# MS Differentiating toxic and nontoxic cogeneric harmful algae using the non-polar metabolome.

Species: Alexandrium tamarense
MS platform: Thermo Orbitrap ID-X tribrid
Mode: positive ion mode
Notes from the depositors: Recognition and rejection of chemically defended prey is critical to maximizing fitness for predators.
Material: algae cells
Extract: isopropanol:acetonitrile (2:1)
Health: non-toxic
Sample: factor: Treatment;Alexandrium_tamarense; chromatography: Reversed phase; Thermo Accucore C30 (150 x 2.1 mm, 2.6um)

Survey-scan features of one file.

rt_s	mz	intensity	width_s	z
172	786.515	7.2e8	4	1
172	976.599	1.7e8	4	1
172	1745.081	1.4e7	4	1
172	607.436	9.5e6	4	1
172	333.242	5.2e6	4	1
173	1554.997	3.3e7	3	1
173	718.526	4.8e6	4	1
173	1559.952	1.3e7	4	1
174	791.470	3.6e7	6	1
174	814.547	2.0e7	6	1
175	437.483	3.4e6	4	1
175	860.603	3.8e7	4	1
175	981.555	4.0e6	8	1
176	820.572	5.4e7	3	1
176	772.573	5.3e6	3	1
176	952.599	3.5e6	3	1
178	369.384	3.8e7	6	1
178	737.761	7.2e6	4	1
178	470.504	6.0e6	4	1
178	716.567	6.4e7	3	1
178	456.489	1.2e7	4	1
178	760.572	5.7e6	3	1
179	836.603	3.2e7	3	1
179	788.531	6.8e6	4	1
180	817.486	2.0e7	4	1
181	812.531	1.7e8	3	1
181	840.562	1.4e7	3	1
181	816.598	1.1e7	3	1
181	752.567	6.4e6	3	1
181	770.557	6.1e6	4	1
181	1607.028	3.8e6	3	1
181	856.524	1.5e7	4	1
181	801.553	5.1e6	3	1
182	736.573	4.0e6	4	1
182	956.555	1.7e7	4	1
183	886.619	8.7e8	4	1
184	802.583	3.3e6	4	1
185	846.588	4.5e7	4	1
185	788.531	5.1e6	4	1
185	1066.652	5.0e6	4	1
185	758.557	4.7e6	4	1
186	724.534	5.0e6	3	1
187	702.552	9.6e7	4	1
187	786.588	1.1e9	4	1
187	746.557	9.2e6	4	1
187	1611.059	4.4e6	3	1
188	814.546	1.8e8	4	1
188	819.502	3.2e7	4	1
188	842.578	9.0e6	4	1
188	622.525	3.1e6	4	1
189	822.588	5.6e7	4	1
189	832.524	3.8e6	4	1
190	686.557	4.4e6	3	1
191	622.447	5.3e7	4	1
191	782.509	2.7e7	4	1
191	722.557	1.6e7	3	1
191	650.478	8.8e6	3	1
191	906.538	7.0e6	3	1
191	627.402	5.2e6	4	1
192	888.635	9.0e6	3	1
192	812.604	3.9e6	4	1
192	790.547	3.9e7	4	1
192	795.502	1.1e7	3	1
192	818.578	3.3e6	3	1
194	872.604	1.4e9	4	1
194	1744.200	1.7e7	3	1
194	856.558	5.2e6	4	1
194	1016.637	4.3e6	4	1
195	894.585	7.9e6	4	1
195	838.619	3.1e6	3	1
195	788.604	7.1e6	3	1
195	904.599	3.9e6	3	1
195	578.499	3.7e6	3	1
197	1644.168	1.3e7	3	1
198	1544.137	3.4e7	3	1
198	772.573	1.6e9	4	1
198	670.468	7.7e6	4	1
198	840.562	7.1e6	4	1
198	368.389	3.8e6	4	1
199	672.541	6.2e6	4	1
199	844.630	4.2e6	4	1
199	1426.010	4.0e6	3	1
199	624.462	3.3e7	4	1
200	800.604	2.0e7	4	1
200	794.554	1.3e7	5	1
200	740.531	3.6e6	3	1
202	903.667	8.6e6	4	1
203	798.588	4.7e6	6	1
203	806.541	2.5e7	4	1
203	874.619	8.9e6	4	1
204	744.599	8.3e7	4	1
204	534.473	8.0e6	3	1
204	397.415	1.1e8	4	1
204	793.823	4.1e7	4	1
204	788.604	9.7e6	4	1
205	484.520	4.0e7	4	1
205	498.536	2.4e7	4	1
205	815.805	3.2e6	4	1
205	419.397	3.7e6	5	1
208	799.619	7.9e6	4	1
208	774.588	1.8e7	4	1
209	824.604	1.4e7	3	1
209	764.604	9.1e6	4	1
209	760.573	3.4e6	3	1
209	626.478	1.1e7	3	1
210	650.478	1.1e7	4	1
210	784.524	1.4e8	4	1
210	1585.067	4.3e6	4	1
211	602.499	5.4e7	3	1
211	830.614	2.8e7	3	1
212	786.588	5.0e7	3	1
214	810.541	4.2e6	4	1
214	1094.683	4.1e6	4	1
215	814.620	2.0e9	4	1
215	730.583	9.5e7	5	1
216	900.560	1.4e7	4	1
218	774.588	1.2e7	4	1
218	626.478	1.0e7	4	1
218	742.547	2.3e7	4	1
218	840.635	6.2e6	4	1
219	752.567	2.6e7	4	1
219	747.502	8.9e6	4	1
219	867.594	6.4e6	5	1
219	774.549	4.7e6	4	1
219	714.588	1.3e7	4	1
220	966.682	3.5e6	4	1
220	652.494	5.2e6	4	1
220	786.624	3.8e6	4	1
221	750.588	1.8e7	4	1
223	676.494	3.4e7	4	1
223	681.449	1.0e7	4	1
223	704.525	9.2e6	4	1
224	1144.699	6.7e6	4	1
226	816.633	3.1e7	3	1
227	633.449	3.6e6	3	1
227	628.494	1.2e7	3	1
229	1070.683	7.5e6	4	1
229	881.610	4.5e6	4	1
230	1600.200	7.2e7	4	1
231	800.604	2.5e9	6	1
233	809.588	2.8e7	5	1
233	700.572	1.5e7	5	1
234	678.509	4.1e7	4	1
234	826.619	1.3e7	4	1
234	822.585	9.5e6	6	1
234	698.499	4.6e6	5	1
235	762.528	2.0e7	4	1
235	573.488	3.2e6	4	1
236	772.630	5.5e6	4	1
236	706.541	4.6e6	4	1
237	834.572	6.7e7	4	1
238	952.666	9.1e6	3	1
238	839.528	5.3e6	5	1
238	982.646	5.0e6	4	1
240	470.504	3.2e6	5	1
241	425.447	7.0e7	4	1
241	512.551	2.5e7	4	1
241	849.886	1.9e7	3	1
241	526.567	1.5e7	4	1
242	578.478	5.6e6	4	1
242	802.618	4.0e7	4	1
242	744.562	3.7e6	4	1
243	823.604	2.9e7	4	1
243	908.631	5.9e6	4	1
246	812.555	5.8e6	4	1
248	704.525	1.1e7	4	1
250	795.573	1.0e7	4	1
252	842.650	8.4e7	4	1
253	758.614	5.7e6	4	1
256	742.619	2.2e7	4	1
257	680.525	4.5e7	4	1
257	770.578	1.5e7	4	1
257	708.556	1.1e7	4	1
257	685.480	1.1e7	5	1
257	775.533	6.0e6	4	1
260	689.550	3.3e6	5	1
264	730.541	8.2e7	5	1
264	758.572	1.9e7	5	1
264	735.496	1.6e7	5	1
267	580.494	1.6e7	6	1
268	590.514	3.8e7	5	1
268	820.593	1.3e7	4	1
268	585.449	8.3e6	6	1
269	825.549	5.4e6	4	1
269	775.549	3.9e6	4	1
269	792.575	3.9e7	5	1
269	572.504	1.4e7	6	1
269	612.496	6.7e6	4	1
269	603.535	4.7e6	4	1
269	800.604	4.5e6	5	1
269	797.530	4.0e6	4	1
271	609.449	3.4e6	4	1
272	635.464	2.3e7	5	1
272	828.634	1.6e8	4	1
272	630.509	8.3e7	5	1
272	604.494	8.1e6	5	1
273	728.604	4.0e7	4	1
273	658.541	6.9e6	6	1
276	746.578	9.2e6	5	1
277	751.533	4.3e6	4	1
283	604.530	2.2e7	4	1
283	586.519	8.6e6	4	1
283	626.512	6.4e6	4	1
284	535.433	3.5e6	4	1
284	1054.653	7.7e6	7	1
287	453.478	4.6e7	4	1
287	540.583	2.4e7	4	1
287	554.598	1.5e7	4	1
287	905.949	5.0e6	4	1
287	498.536	3.2e6	5	1
287	806.591	3.9e6	4	1
287	687.496	3.5e6	4	1
287	772.593	3.1e6	4	1
287	611.465	3.1e6	4	1
288	920.697	4.8e7	4	1
288	682.541	1.2e7	4	1
288	606.509	6.0e6	5	1
289	1115.924	4.5e6	3	1
290	708.512	4.8e7	7	1
291	750.558	1.1e8	7	1
291	764.574	1.1e8	7	1
291	680.480	6.5e7	6	1
291	663.454	3.9e7	6	1
291	1413.005	3.0e7	4	1
291	1370.958	1.9e7	4	1
291	1427.021	1.7e7	4	1
291	1342.927	1.5e7	4	1
291	778.590	8.3e6	6	1
291	736.543	4.5e6	7	-
292	1347.882	4.5e6	4	1
293	685.436	7.6e6	7	1
298	870.682	4.2e6	4	1
299	804.575	6.5e6	6	1
312	922.713	1.8e8	5	1
313	719.593	6.1e6	6	1
316	906.682	5.7e7	5	1
316	608.525	4.9e7	4	1
316	613.480	1.3e7	4	1
316	1203.971	5.3e6	3	1
318	996.642	1.1e7	8	1
318	1522.011	3.5e6	4	1
318	909.538	1.3e8	5	1
318	891.527	1.9e7	6	1
318	908.531	8.6e6	5	-
318	1010.658	6.1e6	7	1
319	1818.068	6.1e6	4	1
319	912.539	6.8e6	6	1
320	931.519	7.4e6	6	1
320	818.591	1.4e7	6	1
324	686.572	6.7e6	7	1
324	856.666	3.8e6	6	1
324	1304.003	3.1e6	6	1
325	658.541	9.3e7	6	1
325	663.496	1.3e7	7	1
325	924.525	4.3e6	4	-
326	925.532	7.6e7	4	1
326	1012.637	6.8e6	4	1
326	907.522	4.7e6	4	-
326	928.534	4.5e6	4	1
326	1026.653	4.0e6	4	1
326	774.609	4.6e6	4	1
328	684.556	1.6e7	4	1
329	689.512	3.4e6	5	1
330	810.603	3.4e6	5	1
331	610.483	5.1e6	4	1
331	593.457	3.4e6	5	1
339	930.679	9.0e6	4	1
340	908.698	3.1e8	5	1
342	481.509	1.7e7	7	1
342	582.630	5.7e6	7	1
342	710.572	4.0e6	4	1
342	568.614	8.3e6	7	1
344	849.517	5.9e6	4	1
346	939.548	4.7e7	6	1
346	1040.669	4.1e6	6	1
346	907.522	4.0e6	6	1
346	1026.653	5.6e6	6	1
350	898.713	8.5e6	5	1
369	568.566	8.4e6	5	1
371	967.579	6.1e7	4	1
371	966.572	3.8e6	5	-
372	1054.684	8.4e6	6	1
372	1068.700	7.4e6	6	1
377	884.697	7.9e6	5	1
379	943.498	1.3e7	4	1
379	925.488	4.6e6	4	1
379	959.493	3.7e6	4	1
384	878.630	1.0e7	4	1
384	906.661	3.2e6	4	1
385	967.579	2.6e7	4	1
385	1054.684	5.1e6	5	1
385	1068.700	3.8e6	4	1
387	1160.003	3.1e6	3	1
388	591.496	3.5e6	3	1
390	509.540	6.4e6	4	1
390	596.645	4.3e6	4	1
390	610.661	3.1e6	4	1
390	738.603	3.6e6	5	1
392	926.745	2.6e8	4	1
392	890.666	7.4e6	4	1
394	1116.771	6.7e6	4	1
395	880.645	4.1e7	4	1
395	908.676	8.2e6	4	1
395	885.600	5.8e6	4	1
395	950.723	3.2e6	3	1
397	478.389	3.7e6	10	1
399	966.739	6.7e6	4	1
399	1036.818	5.3e6	3	1
399	1050.833	3.9e6	3	1
400	1250.917	3.1e6	3	1
401	1094.754	3.8e7	4	1
401	830.630	3.2e6	3	1
402	883.664	2.3e7	3	-
402	906.661	1.9e7	3	1
402	910.692	4.4e6	3	1
404	912.729	5.6e8	3	1
404	934.710	8.0e6	3	1
404	887.569	7.2e6	4	1
406	903.564	1.2e7	3	1
406	1094.787	1.1e7	3	1
406	887.616	5.9e6	3	1
406	910.693	5.7e6	3	1
407	882.661	1.1e8	3	1
407	952.739	9.0e6	3	1
407	966.755	4.8e6	4	1
407	834.713	4.9e6	4	1
408	932.677	2.8e8	3	1
408	1002.755	1.8e7	3	1
408	908.677	1.8e7	3	1
408	1016.770	1.1e7	3	1
408	937.631	9.4e6	4	1
408	920.677	5.3e6	4	1
408	960.707	1.1e7	4	1
408	959.687	3.1e6	4	1
409	1144.802	5.6e7	3	1
409	854.745	3.3e6	3	1
409	887.568	8.5e6	3	1
411	614.572	6.8e6	2	1
411	1044.771	6.8e6	3	1
411	619.527	3.1e6	2	1
411	980.278	6.7e6	3	1
412	884.676	8.5e7	4	1
412	954.754	7.2e6	4	1
412	889.632	4.9e6	3	1
412	912.708	4.2e6	3	1
412	968.770	4.0e6	4	1
413	934.692	2.2e8	4	1
413	1004.770	1.5e7	3	1
413	1018.786	9.1e6	3	1
413	962.723	8.2e6	4	1
413	939.647	8.8e6	4	1
414	832.645	1.1e8	3	1
414	902.723	1.0e7	3	1
414	916.739	6.4e6	3	1
414	860.676	5.6e6	3	1
414	922.693	3.2e6	4	1
414	858.661	8.7e6	3	1
414	837.600	6.6e6	3	1
416	871.573	3.8e6	3	1
417	886.691	1.5e7	3	-
417	910.692	1.0e7	4	1
417	889.632	3.1e6	3	-
418	960.707	2.8e7	3	1
419	1054.297	7.3e6	3	1
419	862.692	4.5e6	2	1
419	840.729	3.2e6	4	1
419	834.661	8.5e7	3	1
419	839.616	7.5e6	4	1
419	904.739	7.4e6	4	1
419	918.755	4.9e6	4	1
420	860.676	9.9e6	3	-
421	782.666	4.1e6	3	1
421	1068.820	3.4e6	3	1
422	858.661	7.3e6	3	1
422	1006.786	3.2e6	4	1
422	936.708	5.1e7	7	1
422	886.692	4.0e7	4	1
422	941.663	3.9e6	7	1
422	891.647	3.2e6	4	1
423	912.708	1.4e7	4	1
423	1072.802	8.8e6	3	1
423	956.770	4.0e6	4	1
423	986.723	4.5e7	3	1
423	962.723	3.2e7	4	1
423	1098.818	6.9e6	4	1
423	974.723	3.8e6	4	1
423	610.613	3.3e6	4	1
424	1224.865	9.4e6	4	1
425	841.632	3.1e6	4	1
426	1128.316	8.5e6	4	1
426	1506.122	3.1e6	3	1
427	888.707	3.3e7	4	1
427	958.786	3.4e6	4	1
427	893.663	3.4e6	3	1
427	1012.739	9.1e6	3	1
428	938.723	1.1e8	3	1
428	1008.802	8.0e6	4	1
428	943.678	7.2e6	4	1
428	1022.817	5.5e6	3	1
428	966.755	4.4e6	3	1
